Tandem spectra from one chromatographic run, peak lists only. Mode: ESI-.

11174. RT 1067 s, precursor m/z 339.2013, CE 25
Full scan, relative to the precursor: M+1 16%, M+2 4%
mz_values = { 126.9048,203.9378,333.4115,339.2011 };
intensity_values = { 3,3,3,100 };

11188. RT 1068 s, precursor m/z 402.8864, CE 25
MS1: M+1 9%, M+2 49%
mz_values = { 112.9853,154.9328,198.9225 };
intensity_values = { 49,76,100 };

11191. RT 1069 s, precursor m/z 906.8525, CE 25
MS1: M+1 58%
mz_values = { 89.6061,185.4621,191.5091,202.1435,289.3526 };
intensity_values = { 79,86,100,84,80 };

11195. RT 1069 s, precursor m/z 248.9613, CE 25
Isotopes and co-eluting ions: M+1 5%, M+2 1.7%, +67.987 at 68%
mz_values = { 112.9849 };
intensity_values = { 100 };

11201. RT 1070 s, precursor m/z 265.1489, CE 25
mz_values = { 112.9849,125.0839,179.2002,252.0760,265.1483 };
intensity_values = { 84,7,7,8,100 };

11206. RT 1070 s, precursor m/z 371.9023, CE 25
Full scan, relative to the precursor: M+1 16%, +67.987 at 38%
mz_values = { 104.5950,127.4319,217.5218,225.1252,235.9275,261.4965,287.4852 };
intensity_values = { 29,29,34,27,100,39,34 };

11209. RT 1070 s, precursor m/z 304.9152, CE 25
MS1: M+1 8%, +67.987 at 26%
mz_values = { 105.2580,111.8633,129.1921,174.9558,216.2898 };
intensity_values = { 9,9,10,100,15 };

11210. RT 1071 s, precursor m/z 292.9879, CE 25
mz_values = { 89.0237,123.1369,157.0115,164.8909,188.2278,202.9975,220.1494,221.1543,232.9990,236.1062 };
intensity_values = { 80,20,100,24,18,19,34,77,21,90 };

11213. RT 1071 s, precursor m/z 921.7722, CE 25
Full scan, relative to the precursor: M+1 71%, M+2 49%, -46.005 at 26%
mz_values = { 76.4379,77.5951,122.9108,150.6736,196.6934,197.3777,217.8372,347.4962 };
intensity_values = { 71,67,83,81,81,73,100,87 };

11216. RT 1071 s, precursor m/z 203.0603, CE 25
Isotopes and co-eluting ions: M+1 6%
mz_values = { 114.9378,118.9656,156.9993,158.9964,160.8926,161.0129,203.0605 };
intensity_values = { 19,8,6,5,7,100,28 };

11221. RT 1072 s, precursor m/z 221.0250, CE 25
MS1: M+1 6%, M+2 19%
mz_values = { 133.0446,153.0173,177.0351,221.0252 };
intensity_values = { 17,12,96,100 };

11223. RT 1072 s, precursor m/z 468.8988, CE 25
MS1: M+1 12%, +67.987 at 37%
mz_values = { 112.9851,414.2920,447.2879 };
intensity_values = { 100,36,34 };

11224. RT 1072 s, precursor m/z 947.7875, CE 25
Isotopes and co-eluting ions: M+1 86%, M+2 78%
mz_values = { 97.0763,147.0345,147.1456,210.8944,217.8414,259.0065,346.1639,484.0295 };
intensity_values = { 75,76,85,82,75,75,79,100 };

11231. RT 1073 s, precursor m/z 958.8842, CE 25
mz_values = { 110.0242,176.7824,281.2484,283.2656,572.4584,885.0238 };
intensity_values = { 26,34,47,100,30,31 };

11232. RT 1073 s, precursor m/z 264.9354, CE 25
mz_values = { 96.9590,105.0810,112.9849,215.2523,215.2717,218.2155 };
intensity_values = { 10,8,100,10,10,8 };

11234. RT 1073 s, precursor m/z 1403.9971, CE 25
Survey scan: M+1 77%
mz_values = { 78.9583,152.9963,255.2339,281.2504,307.3073,391.2291,673.4786 };
intensity_values = { 60,56,100,95,46,51,56 };

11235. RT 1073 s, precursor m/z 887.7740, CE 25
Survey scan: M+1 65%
mz_values = { 78.7126,83.6423,134.1683,435.4753,595.8176 };
intensity_values = { 79,78,100,83,96 };

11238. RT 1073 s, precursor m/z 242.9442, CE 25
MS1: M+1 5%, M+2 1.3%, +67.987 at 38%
mz_values = { 146.9608,174.9559 };
intensity_values = { 25,100 };

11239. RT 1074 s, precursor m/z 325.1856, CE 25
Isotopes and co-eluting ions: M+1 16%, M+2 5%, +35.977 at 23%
mz_values = { 100.9128,119.1232,284.1930,301.9022,325.1857 };
intensity_values = { 2,2,2,2,100 };

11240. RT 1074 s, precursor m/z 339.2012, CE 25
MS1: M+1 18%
mz_values = { 128.9106,215.1584,339.2012 };
intensity_values = { 3,6,100 };

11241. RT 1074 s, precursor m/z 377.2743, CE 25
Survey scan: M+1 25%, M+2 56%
mz_values = { 84.0192,142.9734,165.9427,329.6548,351.9149 };
intensity_values = { 82,100,71,72,79 };

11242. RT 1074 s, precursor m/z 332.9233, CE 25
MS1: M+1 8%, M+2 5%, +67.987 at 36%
mz_values = { 77.0465,112.9850,115.1299,144.9469,180.9728,265.1489 };
intensity_values = { 8,100,8,7,14,12 };

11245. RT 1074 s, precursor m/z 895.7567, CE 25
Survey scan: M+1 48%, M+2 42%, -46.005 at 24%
mz_values = { 111.0108,170.1135,315.3362,458.5413,586.7618,724.1155 };
intensity_values = { 67,78,67,84,87,100 };

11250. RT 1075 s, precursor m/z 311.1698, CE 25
mz_values = { 146.9607,174.9559,311.1696 };
intensity_values = { 9,100,80 };

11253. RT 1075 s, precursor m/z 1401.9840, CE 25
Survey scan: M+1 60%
mz_values = { 78.9579,152.9223,152.9958,215.8332,253.2175,255.2335,281.2512,637.0347 };
intensity_values = { 41,39,84,43,55,80,100,40 };

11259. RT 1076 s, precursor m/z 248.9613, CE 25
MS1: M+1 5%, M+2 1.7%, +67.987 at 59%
mz_values = { 112.9849 };
intensity_values = { 100 };

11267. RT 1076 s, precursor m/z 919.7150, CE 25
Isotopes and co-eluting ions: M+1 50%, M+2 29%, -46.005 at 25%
mz_values = { 99.9432,214.8777,259.2663,501.8667 };
intensity_values = { 44,100,48,57 };

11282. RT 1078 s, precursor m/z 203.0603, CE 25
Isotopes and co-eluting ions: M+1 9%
mz_values = { 114.9380,118.9659,156.9989,160.8927,161.0131,203.0601 };
intensity_values = { 21,11,9,11,100,30 };

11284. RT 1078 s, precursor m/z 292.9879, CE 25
mz_values = { 89.0238,157.0114,162.1073,220.1480,221.1548,236.1058,237.1016 };
intensity_values = { 43,62,8,19,90,100,8 };

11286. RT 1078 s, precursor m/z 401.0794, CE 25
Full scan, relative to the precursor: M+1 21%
mz_values = { 112.9848,172.9224,277.8826,313.0983,331.1105,357.0880 };
intensity_values = { 100,26,25,45,82,62 };

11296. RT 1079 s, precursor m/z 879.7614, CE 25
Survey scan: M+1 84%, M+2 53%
mz_values = { 103.9987,161.9750,267.1309,437.4412 };
intensity_values = { 100,93,86,93 };

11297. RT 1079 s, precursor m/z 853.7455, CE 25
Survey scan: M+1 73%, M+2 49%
mz_values = { 185.9945,216.1162,738.3781,740.4319 };
intensity_values = { 56,100,67,77 };

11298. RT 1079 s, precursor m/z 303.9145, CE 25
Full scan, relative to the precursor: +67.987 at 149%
mz_values = { 85.8031,112.2959,121.3309,131.3720,155.0067,215.6380,235.9270 };
intensity_values = { 41,40,36,33,41,69,100 };

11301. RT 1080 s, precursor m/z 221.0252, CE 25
mz_values = { 94.1225,153.0170,177.0346,188.8868,221.0257 };
intensity_values = { 11,16,92,13,100 };

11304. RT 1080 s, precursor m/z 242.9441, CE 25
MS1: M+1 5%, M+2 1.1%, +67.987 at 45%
mz_values = { 146.9608,174.9559 };
intensity_values = { 24,100 };

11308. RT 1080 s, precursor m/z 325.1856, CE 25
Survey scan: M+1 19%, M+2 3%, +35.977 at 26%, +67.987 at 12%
mz_values = { 119.0401,160.8450,218.9575,325.1856 };
intensity_values = { 1,1,1,100 };

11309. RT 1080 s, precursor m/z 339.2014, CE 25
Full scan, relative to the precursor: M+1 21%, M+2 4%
mz_values = { 78.9909,134.9762,202.9637,215.2666,244.7482,339.2008 };
intensity_values = { 2,3,3,4,2,100 };

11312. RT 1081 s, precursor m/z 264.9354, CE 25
mz_values = { 76.3118,92.4018,96.9593,112.9850 };
intensity_values = { 5,5,14,100 };

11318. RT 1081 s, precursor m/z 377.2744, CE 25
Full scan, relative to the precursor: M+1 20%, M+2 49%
mz_values = { 104.9533,204.7740,217.0148,233.8192,317.8811 };
intensity_values = { 100,43,44,44,39 };

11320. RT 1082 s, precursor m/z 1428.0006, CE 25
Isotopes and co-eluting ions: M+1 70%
mz_values = { 78.9584,95.0903,136.1323,141.1595,152.9961,223.0655,253.2171,281.2492,282.2558,301.9514,417.2411,671.4675,958.1749 };
intensity_values = { 45,16,16,13,44,14,32,100,21,37,22,36,16 };

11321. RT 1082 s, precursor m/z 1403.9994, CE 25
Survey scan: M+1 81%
mz_values = { 78.9580,134.1019,152.9956,255.2338,281.2491,301.9415,391.2292,673.4858,860.6764,1021.4172,1091.8000,1235.1559,1355.7650,1357.1589 };
intensity_values = { 40,21,63,100,40,24,41,34,21,24,27,22,23,22 };

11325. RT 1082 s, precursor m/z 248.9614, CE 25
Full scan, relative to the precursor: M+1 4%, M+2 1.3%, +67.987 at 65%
mz_values = { 112.9849 };
intensity_values = { 100 };

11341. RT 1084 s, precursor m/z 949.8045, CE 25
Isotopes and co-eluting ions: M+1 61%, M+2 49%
mz_values = { 216.2336,273.7162,551.7355,650.6916 };
intensity_values = { 100,79,75,94 };

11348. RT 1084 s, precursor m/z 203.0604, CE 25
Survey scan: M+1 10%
mz_values = { 114.9380,116.9385,118.9655,156.9990,160.8925,161.0130,203.0605 };
intensity_values = { 19,4,11,7,11,100,24 };

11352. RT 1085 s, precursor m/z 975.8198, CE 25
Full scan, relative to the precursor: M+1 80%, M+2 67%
mz_values = { 418.8732,429.8475 };
intensity_values = { 95,100 };

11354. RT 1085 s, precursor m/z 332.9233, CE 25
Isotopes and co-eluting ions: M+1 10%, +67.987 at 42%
mz_values = { 112.9849,153.8319,265.1477 };
intensity_values = { 100,7,33 };

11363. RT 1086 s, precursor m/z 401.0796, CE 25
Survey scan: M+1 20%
mz_values = { 84.1007,112.9850,113.9268,301.9088,313.0991,331.1122,357.0918 };
intensity_values = { 24,100,23,29,27,87,60 };

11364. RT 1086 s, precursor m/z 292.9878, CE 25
mz_values = { 75.0073,89.0236,97.9508,157.0119,215.9887,217.8765,220.1476,221.1549,236.1062,254.1596 };
intensity_values = { 6,37,7,52,7,7,14,74,100,7 };

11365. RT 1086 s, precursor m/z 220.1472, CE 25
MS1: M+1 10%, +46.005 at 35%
mz_values = { 84.9896,129.8671,160.8419,161.8567,167.9384,173.9786,177.0340,220.1471 };
intensity_values = { 6,18,13,10,5,5,10,100 };

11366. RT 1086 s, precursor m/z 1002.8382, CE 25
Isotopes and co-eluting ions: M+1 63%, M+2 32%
mz_values = { 109.0448,216.1747,397.2083,430.3603,998.2755 };
intensity_values = { 58,100,59,65,78 };

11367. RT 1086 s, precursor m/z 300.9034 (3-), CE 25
mz_values = { 84.4382,88.7258,105.1388,106.8297,127.7187,156.5982,164.9276,181.6026,188.9426,213.5460,221.5097 };
intensity_values = { 26,22,25,27,27,23,100,24,44,23,25 };

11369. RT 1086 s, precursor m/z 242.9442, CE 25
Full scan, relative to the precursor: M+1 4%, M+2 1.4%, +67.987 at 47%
mz_values = { 146.9608,174.9560 };
intensity_values = { 26,100 };

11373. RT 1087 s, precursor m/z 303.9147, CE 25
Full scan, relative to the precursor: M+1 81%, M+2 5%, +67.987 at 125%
mz_values = { 80.6549,83.7375,89.0137,91.3445,235.9279 };
intensity_values = { 49,55,54,50,100 };

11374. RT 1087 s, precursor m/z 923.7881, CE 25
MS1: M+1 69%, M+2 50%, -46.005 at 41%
mz_values = { 158.6285,216.2670,473.5726,718.9814 };
intensity_values = { 67,100,68,61 };

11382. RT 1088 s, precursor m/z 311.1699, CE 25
mz_values = { 146.9609,174.9560,311.1697 };
intensity_values = { 8,100,83 };

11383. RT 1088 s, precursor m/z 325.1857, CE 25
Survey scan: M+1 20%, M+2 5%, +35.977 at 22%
mz_values = { 96.1111,111.0421,144.9032,301.9525,325.1855 };
intensity_values = { 1,2,2,3,100 };

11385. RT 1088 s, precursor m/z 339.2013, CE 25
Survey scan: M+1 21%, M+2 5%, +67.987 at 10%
mz_values = { 92.9442,126.9051,140.0930,176.8069,194.1202,202.9646,215.2641,292.8773,339.2010 };
intensity_values = { 2,3,2,2,2,3,5,2,100 };

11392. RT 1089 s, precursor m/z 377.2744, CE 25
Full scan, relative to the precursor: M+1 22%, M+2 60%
mz_values = { 104.9529,139.0857,217.1583,370.3396 };
intensity_values = { 100,34,53,36 };

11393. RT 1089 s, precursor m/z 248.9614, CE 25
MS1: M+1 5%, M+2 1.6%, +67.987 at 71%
mz_values = { 112.9849 };
intensity_values = { 100 };

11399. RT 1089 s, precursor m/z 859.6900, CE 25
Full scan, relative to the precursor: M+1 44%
mz_values = { 261.9706,403.1549,539.7282,799.6747 };
intensity_values = { 17,20,23,100 };

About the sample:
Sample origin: Homo sapiens
Acquired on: ABI Sciex 6600 TripleTOF
Strain: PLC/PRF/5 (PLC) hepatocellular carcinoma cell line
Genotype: wild type
Material: Cultured cells
Run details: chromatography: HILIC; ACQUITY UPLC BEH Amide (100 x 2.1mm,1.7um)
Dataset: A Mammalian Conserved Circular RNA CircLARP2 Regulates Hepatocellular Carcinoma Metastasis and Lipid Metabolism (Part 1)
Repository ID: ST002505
